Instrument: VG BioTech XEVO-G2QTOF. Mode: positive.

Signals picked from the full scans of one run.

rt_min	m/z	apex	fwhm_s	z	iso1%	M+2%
0.82	122.924	1.5e3	2	-	-	-
0.95	381.079	1.6e3	4	1	13	-
0.98	383.086	9.8e1	3	-	-	-
1.16	162.018	5.6e1	3	-	-	-
1.16	84.043	3.5e1	6	-	-	-
1.22	130.122	8.0e1	5	-	-	-
1.23	68.997	9.8e1	3	-	-	-
1.24	111.006	9.4e1	4	-	-	-
1.37	163.023	2.7e1	7	-	-	-
1.39	84.043	6.6e1	3	-	-	-
1.39	179.047	4.5e2	7	1	13	-
1.40	162.021	2.5e2	5	-	-	-
1.40	116.014	4.7e1	5	-	-	-
1.41	76.024	1.2e2	4	-	-	-
1.51	68.998	1.4e2	5	-	-	-
1.51	111.006	1.1e2	5	-	-	-
1.54	68.994	6.4e1	8	-	-	-
1.70	165.052	9.7e1	3	-	-	-
1.76	119.049	4.0e1	5	-	-	-
1.77	136.078	1.9e2	2	-	-	-
1.82	86.097	4.4e2	6	-	-	-
1.85	87.097	4.0e1	6	-	-	-
1.89	132.102	1.6e2	7	-	-	-
1.92	200.166	1.7e2	2	1	12	-
1.94	142.122	2.9e2	2	-	-	-
1.95	202.175	1.2e2	2	-	-	-
2.15	135.049	6.6e1	2	-	-	-
2.16	135.044	8.1e1	5	-	-	-
2.17	163.038	3.9e2	5	-	-	-
2.17	117.031	3.5e1	5	-	-	-
2.17	89.038	9.6e1	4	-	-	-
2.18	145.028	1.6e2	5	-	-	-
2.22	145.032	3.9e1	2	-	-	-
2.27	121.082	2.2e2	1	-	-	-
2.27	103.052	1.4e2	2	-	-	-
2.27	107.048	4.8e1	1	-	-	-
2.28	120.080	2.3e3	3	-	-	-
2.28	166.086	4.7e2	2	-	-	-
2.29	149.060	7.0e1	3	-	-	-
2.30	121.084	2.2e2	1	-	-	-
